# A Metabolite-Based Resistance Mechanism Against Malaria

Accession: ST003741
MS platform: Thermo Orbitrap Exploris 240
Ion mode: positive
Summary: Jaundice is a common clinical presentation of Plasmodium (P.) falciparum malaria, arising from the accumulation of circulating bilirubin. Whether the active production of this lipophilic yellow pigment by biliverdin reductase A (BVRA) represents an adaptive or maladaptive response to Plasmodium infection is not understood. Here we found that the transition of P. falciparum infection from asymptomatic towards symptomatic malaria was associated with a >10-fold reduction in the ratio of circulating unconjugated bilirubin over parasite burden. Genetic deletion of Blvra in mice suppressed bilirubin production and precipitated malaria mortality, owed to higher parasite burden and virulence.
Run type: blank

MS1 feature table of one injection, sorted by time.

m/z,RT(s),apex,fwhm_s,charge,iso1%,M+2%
466.3730,13,1.1e4,9,-,-,-
173.0781,14,2.6e4,39,-,-,-
153.1384,14,1.4e4,38,-,-,-
210.1095,14,1.2e4,9,-,-,-
255.1951,14,1.0e4,16,-,-,-
686.1997,15,1.1e4,16,-,-,-
328.1960,15,1.0e4,24,-,-,-
187.9809,15,1.3e4,35,-,-,-
231.0835,15,1.2e4,35,-,-,-
274.1416,16,3.9e4,40,-,-,-
217.1042,16,2.2e4,41,-,-,-
332.3182,16,2.1e4,19,-,-,-
215.9829,16,1.6e4,38,-,-,-
688.5190,16,1.3e4,17,-,-,-
176.9519,16,1.3e4,34,-,-,-
255.2063,16,9.9e3,15,-,-,-
113.0707,16,9.8e3,5,-,-,-
259.1226,17,7.2e4,44,-,-,-
249.2057,17,1.3e4,26,-,-,-
268.2266,17,1.2e4,8,-,-,-
306.1907,17,1.1e4,28,-,-,-
213.1594,17,1.1e4,31,-,-,-
366.2480,17,1.0e4,12,-,-,-
210.1347,18,2.1e4,41,-,-,-
672.5246,18,1.3e4,11,-,-,-
177.1126,18,1.1e4,6,-,-,-
312.2528,18,1.1e4,17,-,-,-
297.2418,18,1.1e4,23,-,-,-
410.3470,19,1.3e4,29,-,-,-
286.2008,19,1.2e4,6,-,-,-
170.1285,19,9.9e3,9,-,-,-
284.9104,20,3.9e4,37,-,-,-
524.8619,20,1.3e4,14,-,-,-
334.9113,20,1.2e4,22,-,-,-
184.1805,20,1.1e4,19,-,-,-
169.0969,20,1.1e4,4,-,-,-
261.1303,21,1.3e4,30,-,-,-
145.9540,21,1.3e4,39,-,-,-
496.3837,21,1.2e4,23,-,-,-
300.2528,21,1.0e4,12,-,-,-
327.3809,21,9.9e3,8,-,-,-
121.0872,21,9.9e3,12,-,-,-
354.3110,21,9.8e3,13,-,-,-
312.3257,22,1.4e4,37,-,-,-
206.1383,22,1.1e4,9,-,-,-
237.2321,24,1.2e4,19,-,-,-
77.0425,24,1.2e4,34,-,-,-
283.2739,24,1.0e4,17,-,-,-
327.2009,24,1.0e4,6,-,-,-
224.1278,24,1.0e4,21,-,-,-
332.3177,25,2.3e4,11,-,-,-
296.1699,25,1.3e4,18,-,-,-
338.2168,25,1.3e4,15,-,-,-
255.1952,26,1.2e4,11,-,-,-
262.0733,26,1.2e4,16,-,-,-
248.1430,26,1.2e4,29,-,-,-
253.1279,26,1.1e4,21,-,-,-
81.0445,26,9.8e3,14,-,-,-
425.2867,26,1.5e4,36,-,-,-
186.1121,26,1.1e4,38,-,-,-
391.3412,26,1.0e4,19,-,-,-
390.2480,27,1.5e4,31,-,-,-
421.3348,27,1.3e4,24,-,-,-
103.1308,27,1.1e4,13,-,-,-
382.2429,27,1.0e4,14,-,-,-
302.2322,27,9.8e3,12,-,-,-
152.1067,28,1.3e4,30,-,-,-
484.3836,28,9.9e3,8,-,-,-
183.1124,28,9.7e3,6,-,-,-
229.2716,29,1.3e4,22,-,-,-
255.1589,29,1.0e4,16,-,-,-
332.3476,29,1.0e4,12,-,-,-
304.2883,29,9.8e3,12,-,-,-
310.2301,30,1.3e4,38,-,-,-
255.2062,30,1.2e4,7,-,-,-
340.2323,30,1.2e4,31,-,-,-
305.2680,30,1.0e4,7,-,-,-
183.0778,31,1.1e4,11,-,-,-
287.1462,32,1.8e4,39,-,-,-
135.0802,32,1.2e4,14,-,-,-
201.1594,32,9.9e3,17,-,-,-
378.3208,34,1.1e4,14,-,-,-
568.3864,35,1.4e4,17,-,-,-
332.3204,36,2.2e4,18,-,-,-
112.0177,36,1.5e4,13,-,-,-
385.2984,36,1.3e4,38,-,-,-
202.9732,36,1.3e4,12,-,-,-
268.2267,36,1.1e4,7,-,-,-
358.2219,36,1.0e4,4,-,-,-
482.3680,36,1.0e4,37,-,-,-
288.1571,37,2.6e4,41,-,-,-
332.3437,37,2.1e4,12,-,-,-
173.1281,37,1.5e4,16,-,-,-
342.2997,37,1.0e4,11,-,-,-
421.2902,38,1.2e4,14,-,-,-
144.1017,38,1.1e4,23,-,-,-
300.2163,38,1.1e4,14,-,-,-
126.0547,38,1.4e4,31,-,-,-
99.0551,38,1.4e4,39,-,-,-
312.2528,38,1.2e4,9,-,-,-
401.2614,38,1.2e4,6,-,-,-
139.0500,39,2.9e4,14,-,-,-
388.2687,39,1.2e4,26,-,-,-
210.1123,40,1.8e4,19,-,-,-
270.1544,40,1.2e4,39,-,-,-
225.1263,40,1.0e4,6,-,-,-
332.3178,42,2.6e4,19,-,-,-
223.0632,43,4.9e4,6,-,-,-
685.4343,43,4.8e4,4,-,-,-
736.5414,43,3.1e4,4,-,-,-
530.3467,44,8.3e4,5,-,-,-
267.1715,45,7.8e4,6,-,-,-
688.5190,45,7.1e4,4,-,-,-
502.3152,45,7.0e4,5,-,-,-
658.5085,45,6.3e4,5,-,-,-
515.3655,45,6.0e4,5,-,-,-
493.3524,45,5.9e4,5,-,-,-
576.4094,45,5.8e4,5,-,-,-
732.5451,45,5.6e4,6,-,-,-
584.4721,45,5.2e4,12,-,-,-
322.2946,45,5.0e4,4,-,-,-
384.3101,45,4.9e4,6,-,-,-
377.3255,45,4.8e4,6,-,-,-
449.3262,45,4.8e4,6,-,-,-
470.3496,45,4.8e4,4,-,-,-
559.3918,45,4.5e4,4,-,-,-
399.2499,45,4.4e4,4,-,-,-
422.3832,45,4.0e4,4,-,-,-
362.1803,46,8.4e4,4,-,-,-
353.2081,46,8.1e4,4,-,-,-
614.4825,46,7.9e4,7,-,-,-
485.3551,46,7.7e4,6,-,-,-
366.2479,46,7.4e4,6,-,-,-
248.1429,46,7.4e4,4,-,-,-
463.3418,46,6.8e4,5,-,-,-
366.2843,46,6.7e4,6,-,-,-
320.2060,46,6.3e4,12,-,-,-
440.3209,46,6.3e4,5,-,-,-
382.2429,46,6.2e4,7,-,-,-
366.3205,46,6.2e4,6,-,-,-
484.3835,46,6.0e4,5,-,-,-
280.2630,46,6.0e4,10,-,-,-
410.3470,46,5.8e4,4,-,-,-
514.3758,46,5.7e4,4,-,-,-
558.4201,46,5.3e4,6,-,-,-
363.3099,46,5.1e4,11,-,-,-
215.1274,46,5.1e4,4,-,-,-
370.2944,46,5.1e4,5,-,-,-
484.3471,46,5.0e4,4,-,-,-
300.2527,46,4.5e4,5,-,-,-
331.0016,46,4.4e4,4,-,-,-
341.3154,46,3.7e4,4,-,-,-
409.3711,46,3.7e4,6,-,-,-
628.4978,46,3.7e4,9,-,-,-
315.1561,47,8.4e4,4,-,-,-
352.2324,47,8.4e4,9,-,-,-
358.2945,47,7.9e4,6,-,-,-
284.9606,47,7.8e4,6,-,-,-
485.2685,47,7.5e4,5,-,-,-
255.1950,47,7.5e4,7,-,-,-
241.1794,47,7.4e4,7,-,-,-
286.2371,47,7.0e4,6,-,-,-
295.2259,47,7.0e4,6,-,-,-
321.2264,47,6.6e4,5,-,-,-
396.2947,47,6.6e4,4,-,-,-
307.2261,47,6.3e4,5,-,-,-
314.2684,47,6.0e4,6,-,-,-
299.1096,47,5.8e4,4,-,-,-
253.2157,47,5.8e4,6,-,-,-
311.2203,47,5.5e4,6,-,-,-
354.2630,47,5.4e4,6,-,-,-
256.2266,47,5.4e4,4,-,-,-
338.2321,47,5.2e4,5,-,-,-
390.2115,47,5.1e4,4,-,-,-
297.2052,47,5.1e4,5,-,-,-
366.2636,47,5.0e4,4,-,-,-
335.2785,47,4.8e4,6,-,-,-
352.2473,47,4.6e4,4,-,-,-
384.2739,47,4.6e4,6,-,-,-
412.2688,47,4.4e4,5,-,-,-
396.2738,47,4.0e4,4,-,-,-
200.2005,47,3.9e4,5,-,-,-
309.2403,47,3.8e4,6,-,-,-
313.2366,47,3.7e4,4,-,-,-
283.2262,47,3.7e4,5,-,-,-
338.2167,48,8.5e4,7,-,-,-
172.1692,48,8.5e4,4,-,-,-
285.2054,48,8.4e4,6,-,-,-
342.2267,48,8.2e4,6,-,-,-
372.2736,48,7.6e4,6,-,-,-
321.2053,48,7.5e4,5,-,-,-
358.2580,48,7.1e4,8,-,-,-
271.1900,48,7.0e4,4,-,-,-
398.2742,48,6.9e4,6,-,-,-
279.1586,48,6.7e4,6,-,-,-
307.1898,48,6.6e4,5,-,-,-
269.2106,48,6.5e4,5,-,-,-
237.1844,48,6.1e4,5,-,-,-
192.1378,48,5.9e4,6,-,-,-
308.2426,48,5.8e4,5,-,-,-
